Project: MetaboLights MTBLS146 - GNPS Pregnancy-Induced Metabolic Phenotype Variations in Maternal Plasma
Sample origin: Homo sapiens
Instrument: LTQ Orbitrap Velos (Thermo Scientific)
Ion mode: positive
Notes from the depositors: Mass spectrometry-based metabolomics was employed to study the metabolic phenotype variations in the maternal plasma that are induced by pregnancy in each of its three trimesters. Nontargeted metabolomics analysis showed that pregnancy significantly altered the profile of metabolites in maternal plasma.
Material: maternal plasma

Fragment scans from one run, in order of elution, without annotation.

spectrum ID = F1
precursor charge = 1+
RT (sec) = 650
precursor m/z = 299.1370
peak_mz;relative abundance
198.1163;6
211.1428;5
212.1893;6
225.1785;5
226.1725;9
227.1796;4
238.2023;7
239.1987;15
240.2084;19
241.1817;2
253.2057;4
254.2177;16
255.2510;15
256.2410;6
257.1985;15
258.2220;2
269.2353;4
271.2315;100
272.2288;12
281.2437;6
282.2140;16
283.2610;3
284.2287;25
285.2159;4

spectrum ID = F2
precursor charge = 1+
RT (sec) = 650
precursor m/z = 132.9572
peak_mz;relative abundance
88.1160;4
88.9996;57
90.1155;3
101.0405;57
105.1025;100
106.0240;3

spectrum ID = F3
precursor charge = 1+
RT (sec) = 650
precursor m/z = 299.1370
peak_mz;relative abundance
197.1774;2
198.1745;6
199.0685;2
210.1624;2
211.1372;5
212.1205;8
225.1734;6
226.1791;13
227.1479;6
238.1831;7
239.2012;18
240.1835;24
241.2648;3
253.2103;5
254.2270;15
255.2342;15
256.2073;8
257.1892;15
258.2641;3
269.2117;4
271.2126;100
272.2212;14
281.2376;9
282.1992;18
283.2119;3
284.2047;28
285.1755;4

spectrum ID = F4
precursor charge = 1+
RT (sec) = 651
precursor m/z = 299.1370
peak_mz;relative abundance
197.1346;2
198.1375;5
210.2110;3
211.1388;6
212.1737;7
225.1577;7
226.1850;14
227.1748;5
238.2148;7
239.2127;18
240.2045;23
241.2197;3
253.2295;6
254.2254;16
255.2408;15
256.2473;9
257.2546;17
258.2802;3
269.2653;4
270.3076;2
271.2480;100
272.2385;14
281.2612;8
282.2327;16
283.2141;3
284.2017;28
285.2145;4

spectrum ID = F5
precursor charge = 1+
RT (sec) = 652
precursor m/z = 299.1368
peak_mz;relative abundance
198.1181;6
211.1614;4
212.1543;8
225.1472;6
226.1299;12
227.1668;6
238.1587;7
239.1510;18
240.1772;22
241.2211;3
253.2034;4
254.1968;16
255.2185;17
256.1892;7
257.2039;16
269.1889;5
271.2105;100
272.2358;12
281.1989;8
282.1879;15
283.2437;2
284.2183;24
285.2983;4

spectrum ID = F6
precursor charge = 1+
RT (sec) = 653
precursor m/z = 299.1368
peak_mz;relative abundance
197.0967;2
198.0930;5
211.1121;7
212.1511;7
225.1581;7
226.1276;13
227.1270;5
238.1859;8
239.1726;15
240.1746;21
241.1801;2
253.2501;6
254.1747;14
255.2122;18
256.2138;8
257.2025;16
258.1598;3
269.2637;4
271.2170;100
272.2080;13
281.2113;9
282.1818;16
283.1601;2
284.2026;25
285.2919;3

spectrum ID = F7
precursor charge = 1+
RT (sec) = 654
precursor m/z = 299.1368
peak_mz;relative abundance
197.1702;2
198.1219;6
210.1855;3
211.2196;6
212.1775;8
225.1577;7
226.1880;13
227.2154;6
236.2790;2
238.2053;7
239.2069;18
240.1927;21
241.1449;2
253.2490;6
254.2099;15
255.2357;19
256.2417;7
257.2333;17
258.2555;3
269.2675;4
270.2338;2
271.2390;100
272.2273;13
281.2531;9
282.2059;16
283.2722;3
284.2146;29
285.2247;4

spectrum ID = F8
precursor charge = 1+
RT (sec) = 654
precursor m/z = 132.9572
peak_mz;relative abundance
87.0794;6
88.9799;56
90.1042;3
91.0360;3
93.1079;3
101.0173;55
105.1074;100

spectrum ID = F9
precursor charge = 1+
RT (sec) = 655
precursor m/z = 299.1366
peak_mz;relative abundance
198.1081;6
211.1409;5
212.1204;7
225.1550;7
226.1723;12
227.1646;6
236.1843;2
238.1866;7
239.1702;18
240.1896;21
241.1839;4
253.2050;6
254.2021;16
255.2250;18
256.2171;7
257.2101;17
269.2087;4
270.2107;2
271.2116;100
272.2151;14
281.2473;9
282.2054;16
283.2115;3
284.2032;29
285.1889;3

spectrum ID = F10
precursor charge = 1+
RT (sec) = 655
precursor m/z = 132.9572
peak_mz;relative abundance
86.1191;8
88.1091;4
88.9942;60
101.0606;46
105.1033;100
119.0101;2

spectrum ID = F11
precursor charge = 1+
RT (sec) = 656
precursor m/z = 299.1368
peak_mz;relative abundance
197.1786;2
198.0806;7
211.1150;6
212.1400;8
225.1161;7
226.1578;12
227.2239;4
238.1755;8
239.1553;17
240.1577;24
241.2173;3
253.2137;6
254.1765;15
255.2145;17
256.2039;8
257.1996;16
258.1637;2
269.2337;4
271.2208;100
272.1913;12
281.2577;11
282.1889;17
283.2235;3
284.1799;28
285.1842;4

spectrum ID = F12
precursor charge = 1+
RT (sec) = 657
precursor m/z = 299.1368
peak_mz;relative abundance
198.1792;5
211.1586;6
212.1566;8
225.1968;8
226.1966;12
227.1640;6
238.1832;7
239.1815;19
240.1725;21
241.1832;3
253.2527;5
254.2231;16
255.2371;16
256.2277;7
257.2170;16
258.2250;3
269.2451;4
271.2206;100
272.1965;13
281.2579;9
282.2010;16
283.2317;3
284.2072;30
285.2230;4

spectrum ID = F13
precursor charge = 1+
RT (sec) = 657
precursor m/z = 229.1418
peak_mz;relative abundance
129.1023;37
141.1876;3
147.1032;50
151.0789;2
159.1760;2
160.8434;2
169.2006;6
183.1082;5
187.1873;9
193.1237;12
194.2486;4
197.2177;9
198.2487;2
199.1380;4
201.1760;10
211.1514;100
212.2014;9
214.0654;6

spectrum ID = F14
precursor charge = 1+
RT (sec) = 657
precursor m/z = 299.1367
peak_mz;relative abundance
197.0870;2
198.1259;7
211.1534;5
212.1378;7
225.1457;6
226.1654;13
227.1498;5
238.1632;6
239.1822;16
240.1454;21
241.1703;3
253.1884;5
254.1779;15
255.1904;16
256.1714;7
257.1674;17
258.1762;2
269.3343;4
271.2008;100
272.2001;12
281.2295;10
282.1917;16
283.1957;3
284.1637;27
285.2550;4

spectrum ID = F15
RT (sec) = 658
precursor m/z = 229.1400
peak_mz;relative abundance
101.1248;2
129.0596;34
141.1621;2
144.0217;3
147.1012;39
155.1679;3
169.2194;5
173.1565;3
183.2000;6
185.0876;3
187.0863;7
193.1064;10
194.1381;4
197.1899;6
199.0515;4
201.0930;5
211.1208;100
212.2141;8

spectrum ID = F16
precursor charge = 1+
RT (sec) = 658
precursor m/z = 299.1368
peak_mz;relative abundance
183.0920;2
197.0532;2
198.0749;6
210.1574;2
211.1136;5
212.1225;6
225.1143;7
226.1204;14
227.1419;5
236.2110;3
238.1561;8
239.1524;16
240.1435;22
241.1415;3
253.1618;5
254.1826;18
255.2036;18
256.1820;7
257.2106;18
258.1397;3
269.2359;4
270.2166;2
271.1901;100
272.1928;14
281.2113;10
282.1712;15
283.1716;3
284.1732;26
285.1937;4

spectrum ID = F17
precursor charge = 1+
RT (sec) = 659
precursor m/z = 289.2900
peak_mz;relative abundance
88.1306;26
89.1213;3
102.2036;3
106.1360;100
107.0873;8
270.3548;21
271.3863;8

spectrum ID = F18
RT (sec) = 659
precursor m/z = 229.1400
peak_mz;relative abundance
71.0899;2
83.1063;4
111.0884;6
117.0373;2
128.9923;39
141.1202;4
147.0036;47
159.1392;2
169.0733;3
173.0692;2
176.1496;4
183.1112;3
184.2284;2
185.1530;3
186.1965;4
187.0535;5
193.0782;12
194.1817;5
197.1280;7
199.1061;2
201.1282;8
211.0980;100
212.2515;13
213.9877;6

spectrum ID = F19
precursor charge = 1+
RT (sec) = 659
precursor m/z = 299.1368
peak_mz;relative abundance
197.1154;2
198.1356;5
211.1286;5
212.1629;7
225.1462;6
226.1698;11
227.2438;5
238.1542;7
239.2150;17
240.1937;22
241.2078;2
253.2243;6
254.2163;15
255.2217;16
256.1942;7
257.2167;15
258.2113;2
269.2335;3
270.2000;2
271.2276;100
272.2082;13
281.2468;10
282.2187;17
283.1910;2
284.2008;28
285.1593;3

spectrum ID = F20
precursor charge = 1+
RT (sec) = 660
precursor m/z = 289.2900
peak_mz;relative abundance
89.1194;27
107.1113;100
257.1248;4

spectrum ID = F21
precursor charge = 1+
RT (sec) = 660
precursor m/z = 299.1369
peak_mz;relative abundance
183.1128;2
197.1455;2
198.1496;6
210.1953;2
211.1519;6
212.1758;7
225.1474;6
226.1891;12
227.2365;6
236.1971;2
238.2198;8
239.1862;17
240.1941;23
241.2057;3
253.2321;5
254.2320;19
255.2556;17
256.2350;7
257.2078;17
258.2418;3
267.2282;2
269.1927;4
271.2376;100
272.2223;13
281.2453;12
282.2209;19
283.1960;4
284.2047;31
285.1889;3

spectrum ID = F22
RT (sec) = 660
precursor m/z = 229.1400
peak_mz;relative abundance
101.1205;3
129.0786;29
141.1441;4
147.0667;42
173.1263;2
183.1501;4
186.1653;3
187.1066;7
193.0619;14
194.2161;5
197.1335;8
199.0057;6
201.1121;5
211.1326;100

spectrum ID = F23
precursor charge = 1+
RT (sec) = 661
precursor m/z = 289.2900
peak_mz;relative abundance
89.1148;2
102.1104;10
106.1234;100
107.1083;7
271.3382;20

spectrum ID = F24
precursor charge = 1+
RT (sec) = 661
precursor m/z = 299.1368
peak_mz;relative abundance
183.0862;2
198.0670;6
210.1685;2
211.1513;5
212.1320;6
225.1589;6
226.1561;13
227.1702;6
238.1848;7
239.1914;18
240.1907;21
241.2774;2
253.2079;5
254.2117;15
255.2428;15
256.2202;6
257.1931;17
258.1460;3
269.1631;4
270.2339;2
271.2212;100
272.2182;13
281.2408;12
282.1837;17
283.2111;3
284.2104;29
285.1848;3

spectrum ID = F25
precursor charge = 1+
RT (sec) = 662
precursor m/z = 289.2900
peak_mz;relative abundance
106.1261;100
107.1221;8
226.2878;3

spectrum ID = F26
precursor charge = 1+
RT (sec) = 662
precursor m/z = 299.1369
peak_mz;relative abundance
197.2146;3
198.1348;7
211.1429;6
212.1626;6
225.1790;6
226.1643;13
227.1751;5
238.2140;8
239.2070;18
240.1922;21
241.1716;3
253.2074;5
254.2304;18
255.2329;15
256.2364;7
257.2210;18
267.2755;2
269.2551;4
270.1899;2
271.2222;100
272.2044;12
281.2787;12
282.2119;16
283.2171;3
284.2212;27
285.2302;3

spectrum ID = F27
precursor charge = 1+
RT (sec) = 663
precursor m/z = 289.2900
peak_mz;relative abundance
88.0957;38
89.1180;6
102.1392;20
103.1280;3
106.1193;100
107.1285;14

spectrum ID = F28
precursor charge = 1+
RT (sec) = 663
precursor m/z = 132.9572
peak_mz;relative abundance
87.1024;5
88.1245;3
88.9716;41
91.1255;4
93.1193;4
101.0373;40
105.1158;100

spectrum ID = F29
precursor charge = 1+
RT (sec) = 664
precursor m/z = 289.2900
peak_mz;relative abundance
90.0665;23
91.1158;41
104.1108;45
107.8940;26
160.1380;29
189.2116;23
211.2342;23
213.1602;20
216.2619;27
233.2851;10
239.9470;21
243.2162;86
252.2904;30
256.2771;18
257.1716;100
260.3228;36
274.1743;14
275.0831;12

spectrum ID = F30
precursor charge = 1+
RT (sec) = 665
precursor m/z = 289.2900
peak_mz;relative abundance
89.1260;31
102.1379;100
103.1319;16
107.1240;73
202.2198;2
245.2958;27
257.0572;3
272.1270;8
